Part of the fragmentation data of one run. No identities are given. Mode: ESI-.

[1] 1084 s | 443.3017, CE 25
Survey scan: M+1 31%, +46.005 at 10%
# M/Z, Relative
102.9556, 0.34
113.0237, 1.00
125.0117, 0.18
144.8914, 0.19
229.0805, 0.22
301.2287, 0.25
380.7374, 0.21
443.3011, 0.29

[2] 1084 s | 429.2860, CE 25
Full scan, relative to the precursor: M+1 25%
# M/Z, Relative
99.0077, 1.00
227.2012, 0.36
301.2059, 0.69
301.2429, 0.66
392.6725, 0.31

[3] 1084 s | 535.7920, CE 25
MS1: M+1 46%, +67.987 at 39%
# M/Z, Relative
86.9335, 1.00
277.7399, 0.78
287.1864, 0.79
308.1888, 0.79
340.0732, 0.89
372.2079, 0.86

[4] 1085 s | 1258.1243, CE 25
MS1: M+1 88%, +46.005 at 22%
# M/Z, Relative
79.9951, 0.03
301.2124, 0.03
301.2515, 0.03
449.1658, 0.03
1258.1239, 1.00

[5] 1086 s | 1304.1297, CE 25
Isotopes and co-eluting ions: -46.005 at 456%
# M/Z, Relative
230.1872, 0.96
250.7283, 0.85
702.6726, 0.87
905.9376, 1.00

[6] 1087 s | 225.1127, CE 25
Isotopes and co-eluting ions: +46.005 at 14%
# M/Z, Relative
99.9245, 0.19
137.0960, 0.16
163.8883, 0.19
164.8944, 0.32
178.8332, 0.28
180.9467, 0.16
181.0854, 0.17
181.1232, 0.21
181.1584, 0.19
192.8900, 0.28
207.1035, 0.12
225.1119, 1.00

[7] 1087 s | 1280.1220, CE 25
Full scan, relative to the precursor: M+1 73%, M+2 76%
# M/Z, Relative
110.9394, 0.95
153.0677, 0.99
183.9485, 0.83
197.2290, 0.88
206.2466, 0.91
261.8131, 0.95
283.8039, 1.00
306.1492, 0.86
376.8552, 0.84
412.4372, 0.94
633.5864, 0.94
693.5598, 0.94

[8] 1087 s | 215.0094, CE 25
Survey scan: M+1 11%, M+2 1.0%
# M/Z, Relative
182.8592, 0.02
215.0093, 1.00

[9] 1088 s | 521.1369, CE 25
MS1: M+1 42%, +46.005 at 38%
# M/Z, Relative
301.2251, 0.47
423.3123, 0.40
437.0435, 0.42
465.1620, 0.44
479.0902, 1.00

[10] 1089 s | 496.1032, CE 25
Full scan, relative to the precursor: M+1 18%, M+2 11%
# M/Z, Relative
121.1154, 0.12
150.1906, 0.13
166.9609, 0.11
222.8503, 0.30
228.9283, 0.24
301.2094, 0.14
301.2421, 0.11
315.1169, 0.13
458.1301, 1.00
460.1274, 0.64
496.1048, 0.71

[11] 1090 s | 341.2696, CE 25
# M/Z, Relative
75.0076, 1.00
88.9222, 0.14
115.9201, 0.12
131.1306, 0.13
138.9384, 0.16
158.9756, 0.18
222.8401, 0.28
229.2791, 0.15
231.2226, 0.13
239.0399, 0.35
281.0884, 0.20
283.2643, 0.45
297.2432, 0.63
301.2247, 0.24
341.2706, 0.23

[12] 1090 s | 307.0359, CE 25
# M/Z, Relative
102.9558, 0.34
103.9525, 0.05
301.2316, 0.12
307.0359, 1.00

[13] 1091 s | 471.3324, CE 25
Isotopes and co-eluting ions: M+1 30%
# M/Z, Relative
97.0650, 0.77
98.9204, 0.55
113.0232, 0.54
125.0967, 0.62
163.9421, 0.54
168.0249, 0.60
301.2101, 1.00
301.2414, 0.71
323.2248, 0.60
439.7614, 0.52

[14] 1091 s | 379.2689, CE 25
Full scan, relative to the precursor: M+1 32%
# M/Z, Relative
148.8474, 0.32
170.0983, 0.31
174.0773, 0.29
301.2266, 1.00

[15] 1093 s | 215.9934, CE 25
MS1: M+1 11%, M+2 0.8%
# M/Z, Relative
125.8720, 0.01
144.0080, 0.02
157.8624, 0.01
215.9930, 1.00

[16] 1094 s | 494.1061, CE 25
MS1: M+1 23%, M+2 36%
# M/Z, Relative
220.8536, 0.11
222.8492, 0.21
227.1454, 0.08
252.1932, 0.03
301.2354, 0.04
456.1317, 0.50
458.1287, 1.00
494.1055, 0.54

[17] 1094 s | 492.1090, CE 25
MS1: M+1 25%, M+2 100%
# M/Z, Relative
110.9357, 0.02
220.8527, 0.22
273.0874, 0.02
281.9456, 0.02
456.0582, 0.05
456.1323, 1.00
456.2080, 0.03
474.7925, 0.02
492.1083, 0.49

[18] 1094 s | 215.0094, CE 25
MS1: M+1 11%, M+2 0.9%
# M/Z, Relative
182.8592, 0.01
215.0092, 1.00

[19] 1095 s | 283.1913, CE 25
# M/Z, Relative
151.8441, 0.40
221.1901, 0.69
239.2020, 0.57
240.8715, 0.60
256.8544, 0.34
265.1819, 1.00

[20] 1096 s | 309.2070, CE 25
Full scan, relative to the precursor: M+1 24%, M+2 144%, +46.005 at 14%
# M/Z, Relative
75.0074, 0.32
94.9988, 0.28
149.0961, 0.89
174.9555, 0.97
222.8494, 0.67
230.8598, 0.34
278.9144, 0.52
293.2118, 1.00

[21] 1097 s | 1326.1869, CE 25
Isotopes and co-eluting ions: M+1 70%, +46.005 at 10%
# M/Z, Relative
225.1570, 0.14
244.8372, 0.14
301.2132, 0.18
339.2584, 0.13
597.4506, 0.14
663.2223, 0.14
711.4713, 0.16
1326.1854, 1.00

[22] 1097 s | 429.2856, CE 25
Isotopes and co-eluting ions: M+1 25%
# M/Z, Relative
75.0708, 0.35
83.0489, 0.83
99.0075, 1.00
110.9418, 0.42
150.8432, 0.44
256.7487, 0.38
429.2854, 0.51

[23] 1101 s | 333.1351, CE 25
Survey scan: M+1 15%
# M/Z, Relative
110.9436, 0.07
162.8935, 0.08
265.1476, 1.00
301.2275, 0.09
326.9465, 0.08

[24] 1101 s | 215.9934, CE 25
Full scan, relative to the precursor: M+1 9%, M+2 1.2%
# M/Z, Relative
125.8728, 0.01
144.0081, 0.02
157.8627, 0.01
215.9935, 1.00

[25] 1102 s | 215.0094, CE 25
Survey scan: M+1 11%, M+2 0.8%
# M/Z, Relative
182.8597, 0.02
215.0092, 1.00

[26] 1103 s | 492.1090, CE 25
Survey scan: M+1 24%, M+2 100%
# M/Z, Relative
220.8528, 0.24
456.1320, 1.00
492.1090, 0.42

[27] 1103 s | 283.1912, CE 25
# M/Z, Relative
199.0332, 0.07
221.1909, 0.13
228.9219, 0.12
240.8707, 0.10
265.1812, 0.14
283.1952, 1.00

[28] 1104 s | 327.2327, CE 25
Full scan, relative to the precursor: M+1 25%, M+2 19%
# M/Z, Relative
75.0073, 0.83
86.9756, 0.32
124.0193, 0.40
269.2105, 0.47
283.2411, 1.00

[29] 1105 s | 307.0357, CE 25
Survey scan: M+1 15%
# M/Z, Relative
80.0175, 0.06
95.8955, 0.05
96.0091, 0.06
102.9557, 0.26
131.0463, 0.05
219.0373, 0.07
301.2205, 0.15
307.0362, 1.00

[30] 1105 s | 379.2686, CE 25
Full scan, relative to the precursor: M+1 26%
# M/Z, Relative
78.6143, 0.19
117.5565, 0.18
174.9549, 0.25
277.8942, 0.19
294.5539, 0.17
301.2176, 1.00

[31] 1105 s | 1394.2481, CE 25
# M/Z, Relative
75.0572, 1.00
259.8875, 0.80
301.2145, 0.91
317.1374, 0.80
513.9098, 0.85
843.0942, 0.78
1213.5278, 0.81

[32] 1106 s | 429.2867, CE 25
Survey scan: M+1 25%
# M/Z, Relative
83.0490, 0.79
99.0077, 1.00
301.2293, 0.75
429.2835, 0.55

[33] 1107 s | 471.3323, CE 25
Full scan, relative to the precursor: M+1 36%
# M/Z, Relative
97.0649, 0.36
113.0235, 0.65
159.0653, 0.34
160.9692, 0.31
301.2189, 1.00
309.0736, 0.27
412.9217, 0.40
471.3378, 0.42

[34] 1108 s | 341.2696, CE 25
# M/Z, Relative
75.0076, 1.00
115.9195, 0.24
120.9428, 0.10
158.9752, 0.20
222.8405, 0.29
239.0411, 0.23
281.0887, 0.31
283.2650, 0.31
291.7523, 0.11
297.2448, 0.56
341.2701, 0.22

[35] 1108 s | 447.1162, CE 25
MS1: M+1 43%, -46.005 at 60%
# M/Z, Relative
97.0209, 0.77
138.6497, 0.83
156.5949, 0.69
157.6326, 0.73
180.8117, 0.83
301.2226, 1.00
317.5320, 0.78

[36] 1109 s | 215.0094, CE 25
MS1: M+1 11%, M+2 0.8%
# M/Z, Relative
182.8589, 0.02
215.0092, 1.00

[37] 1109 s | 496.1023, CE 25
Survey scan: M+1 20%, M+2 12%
# M/Z, Relative
107.9970, 0.06
135.0513, 0.07
203.1922, 0.07
222.8496, 0.18
224.8466, 0.19
226.7381, 0.07
226.7603, 0.14
253.0183, 0.07
301.2177, 0.14
458.1302, 1.00
460.1271, 0.64
496.1041, 0.80

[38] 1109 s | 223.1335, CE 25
# M/Z, Relative
146.8979, 0.30
148.8281, 0.11
161.8849, 0.52
162.8387, 0.11
162.8928, 0.79
164.8360, 0.21
176.8363, 1.00
179.0711, 0.25
179.1076, 0.23
181.1223, 0.25
190.8881, 0.67
223.1331, 0.93

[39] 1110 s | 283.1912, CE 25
# M/Z, Relative
87.0366, 0.48
107.0502, 0.59
124.9134, 0.52
130.8710, 0.52
132.1710, 0.52
188.9769, 0.51
221.1903, 0.92
239.2008, 0.77
265.1812, 1.00

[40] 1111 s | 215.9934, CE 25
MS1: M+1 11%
# M/Z, Relative
125.8725, 0.01
144.0081, 0.02
157.8618, 0.01
215.9935, 1.00

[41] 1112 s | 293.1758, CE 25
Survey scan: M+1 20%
# M/Z, Relative
96.9586, 0.02
193.1592, 0.16
208.0645, 0.18
220.1465, 0.19
221.1543, 0.70
221.1796, 0.03
236.0770, 0.03
236.1050, 1.00
236.1331, 0.03
249.1852, 0.08
293.1779, 0.73

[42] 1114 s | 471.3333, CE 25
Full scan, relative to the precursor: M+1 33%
# M/Z, Relative
93.8638, 0.36
97.0649, 0.40
113.0236, 0.59
125.0966, 0.38
139.0712, 0.34
158.8974, 0.35
164.8155, 0.35
173.8729, 0.34
227.2243, 1.00
255.2330, 0.36
279.3022, 0.38
301.2292, 0.75
404.4061, 0.43

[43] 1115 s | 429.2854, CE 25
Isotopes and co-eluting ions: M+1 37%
# M/Z, Relative
83.0490, 0.67
99.0079, 1.00
113.0226, 0.41
227.2015, 0.60
237.0059, 0.40
295.1094, 0.36
334.3105, 0.31

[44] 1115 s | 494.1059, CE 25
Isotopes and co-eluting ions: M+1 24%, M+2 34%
# M/Z, Relative
111.0991, 0.02
189.8942, 0.03
220.8523, 0.10
222.8499, 0.20
227.1293, 0.05
227.1524, 0.05
301.2202, 0.04
453.1662, 0.03
456.1330, 0.48
458.1296, 1.00
494.1053, 0.68

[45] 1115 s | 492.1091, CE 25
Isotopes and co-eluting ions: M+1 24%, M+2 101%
# M/Z, Relative
220.8530, 0.21
456.0260, 0.02
456.1324, 1.00
492.1090, 0.47

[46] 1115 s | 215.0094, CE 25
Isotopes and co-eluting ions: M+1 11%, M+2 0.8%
# M/Z, Relative
182.8585, 0.02
215.0093, 1.00

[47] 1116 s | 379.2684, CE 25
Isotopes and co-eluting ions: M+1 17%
# M/Z, Relative
86.9550, 0.43
110.9419, 0.52
216.0192, 0.45
227.0744, 0.54
227.0963, 1.00
301.2001, 0.65
301.2328, 0.75
311.1697, 0.69

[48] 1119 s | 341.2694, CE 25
# M/Z, Relative
75.0076, 1.00
107.0493, 0.11
115.9202, 0.14
158.9747, 0.20
222.8411, 0.37
231.1224, 0.14
239.0409, 0.24
281.0878, 0.26
283.2643, 0.24
297.2437, 0.67
313.2394, 0.14
341.2703, 0.27

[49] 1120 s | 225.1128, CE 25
# M/Z, Relative
99.9247, 0.41
107.9107, 0.11
148.8993, 0.24
163.1122, 0.15
163.8872, 0.19
164.8945, 0.25
178.8333, 0.88
180.9465, 0.10
181.0861, 0.19
181.1225, 0.31
181.1587, 0.24
192.8894, 0.27
225.1126, 1.00

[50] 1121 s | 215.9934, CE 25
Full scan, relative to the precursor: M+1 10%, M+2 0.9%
# M/Z, Relative
125.8727, 0.01
144.0081, 0.02
157.8626, 0.01
215.9934, 1.00

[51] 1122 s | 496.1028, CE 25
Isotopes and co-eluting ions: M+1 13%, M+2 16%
# M/Z, Relative
222.8505, 0.19
224.8481, 0.12
301.2206, 0.23
361.9231, 0.06
458.1300, 1.00
460.1276, 0.60
496.1028, 0.73

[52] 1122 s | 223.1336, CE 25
# M/Z, Relative
127.8817, 0.11
144.8985, 0.12
146.8978, 0.32
161.8851, 0.41
162.8925, 0.93
164.8352, 0.17
176.8365, 0.71
179.0699, 0.31
179.1069, 0.34
181.1226, 0.26
184.7933, 0.11
190.8875, 0.55
223.1332, 1.00

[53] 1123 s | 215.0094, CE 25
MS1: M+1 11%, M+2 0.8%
# M/Z, Relative
182.8584, 0.02
215.0092, 1.00

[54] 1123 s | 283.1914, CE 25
# M/Z, Relative
110.9361, 0.06
115.0397, 0.07
124.9708, 0.06
138.1568, 0.06
158.0033, 0.07
221.1895, 0.08
239.2024, 0.12
240.8691, 0.10
265.1812, 0.19
283.1954, 1.00

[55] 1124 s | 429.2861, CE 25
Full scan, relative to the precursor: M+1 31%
# M/Z, Relative
83.0492, 0.82
99.0078, 0.73
235.7406, 0.28
301.2129, 1.00
301.2475, 0.35
429.2849, 0.43

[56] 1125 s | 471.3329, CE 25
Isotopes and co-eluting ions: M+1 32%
# M/Z, Relative
113.0232, 1.00
173.1213, 0.46
227.8130, 0.98
228.7537, 0.42
233.1017, 0.45
351.9297, 0.46

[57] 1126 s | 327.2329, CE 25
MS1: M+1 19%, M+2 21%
# M/Z, Relative
75.0077, 0.59
163.8314, 0.31
168.0652, 0.47
230.8606, 0.33
269.2113, 0.38
283.2431, 1.00
301.2179, 0.38

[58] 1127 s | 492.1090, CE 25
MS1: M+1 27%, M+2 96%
# M/Z, Relative
202.8420, 0.02
217.8669, 0.02
220.8530, 0.20
456.1324, 1.00
492.1099, 0.45

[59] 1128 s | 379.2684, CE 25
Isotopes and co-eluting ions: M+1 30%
# M/Z, Relative
110.8872, 0.94
144.8934, 0.95
233.7539, 0.86
301.2091, 1.00

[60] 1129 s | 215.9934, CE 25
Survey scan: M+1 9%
# M/Z, Relative
125.8720, 0.01
144.0080, 0.02
157.8618, 0.01
215.9930, 1.00

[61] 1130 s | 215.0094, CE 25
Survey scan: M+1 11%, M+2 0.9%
# M/Z, Relative
182.8588, 0.01
215.0092, 1.00

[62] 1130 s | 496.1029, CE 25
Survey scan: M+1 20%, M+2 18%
# M/Z, Relative
168.0450, 0.07
222.8493, 0.22
224.8469, 0.14
264.9176, 0.06
301.2153, 0.10
388.7937, 0.07
458.1292, 1.00
460.1276, 0.65
496.1024, 0.77

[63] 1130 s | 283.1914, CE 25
# M/Z, Relative
110.9429, 0.31
131.0651, 0.25
183.1483, 0.22
221.1904, 0.57
239.1998, 0.25
240.8698, 0.25
265.1810, 1.00

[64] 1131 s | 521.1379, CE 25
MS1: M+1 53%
# M/Z, Relative
172.3881, 0.68
479.0851, 1.00
488.0443, 0.70

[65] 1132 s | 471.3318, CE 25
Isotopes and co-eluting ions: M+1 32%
# M/Z, Relative
86.0864, 0.38
97.0646, 0.40
113.0234, 0.73
159.1605, 0.33
227.1925, 1.00
301.2331, 0.69
471.3371, 0.43

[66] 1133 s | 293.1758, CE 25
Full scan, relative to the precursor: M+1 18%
# M/Z, Relative
193.1593, 0.17
208.0644, 0.18
220.1466, 0.16
221.1295, 0.03
221.1542, 0.72
236.1050, 1.00
249.1843, 0.08
293.1778, 0.78

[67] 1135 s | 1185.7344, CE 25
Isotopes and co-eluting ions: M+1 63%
# M/Z, Relative
144.8966, 0.32
152.9948, 1.00
227.8262, 0.30
227.8477, 0.40
262.3087, 0.27
279.2321, 0.32
301.2110, 0.32
344.1032, 0.31
415.2289, 0.37
433.2346, 0.62
455.4692, 0.32
603.8405, 0.41
695.4603, 0.33
872.8644, 0.32
1185.7256, 0.65

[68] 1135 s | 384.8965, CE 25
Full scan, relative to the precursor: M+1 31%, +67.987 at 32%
# M/Z, Relative
112.9842, 0.36
129.9751, 0.56
290.9109, 0.37
301.2150, 1.00
301.2492, 0.45

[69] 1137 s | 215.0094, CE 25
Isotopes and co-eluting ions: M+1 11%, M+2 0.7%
# M/Z, Relative
182.8594, 0.02
215.0093, 1.00

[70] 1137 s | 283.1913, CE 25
# M/Z, Relative
176.1088, 0.37
211.2051, 0.49
221.1913, 0.52
239.2045, 0.80
265.1812, 1.00

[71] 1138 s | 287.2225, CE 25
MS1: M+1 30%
# M/Z, Relative
81.9781, 0.06
92.9270, 0.09
128.9405, 0.08
144.8997, 0.07
287.2227, 1.00

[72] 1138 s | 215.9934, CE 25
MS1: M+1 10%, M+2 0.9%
# M/Z, Relative
125.8725, 0.01
144.0083, 0.02
157.8619, 0.01
215.9933, 1.00

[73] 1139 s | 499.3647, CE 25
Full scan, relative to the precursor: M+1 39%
# M/Z, Relative
125.0964, 0.79
133.1369, 0.36
180.9673, 0.34
207.9514, 0.39
255.2318, 1.00
261.1351, 0.52
313.7713, 0.39

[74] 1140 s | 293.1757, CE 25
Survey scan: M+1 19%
# M/Z, Relative
168.0359, 0.02
193.1592, 0.18
208.0640, 0.19
220.1464, 0.17
221.1542, 0.82
234.8698, 0.02
236.0776, 0.03
236.1050, 1.00
236.1326, 0.02
237.1136, 0.02
249.1871, 0.12
293.1778, 0.86

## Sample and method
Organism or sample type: Mus musculus
Acquired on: Thermo Q Exactive Plus Orbitrap
Sample: material: liver; genotype: wild type; method: negative mode, reversed phase C18; treatment: 24 h fasting then N-acetylcysteine; time: 3 h NAC; chromatography: Reversed phase; ACQUITY UPLC CSH C18 (100 x 2.1mm,1.7um)
Data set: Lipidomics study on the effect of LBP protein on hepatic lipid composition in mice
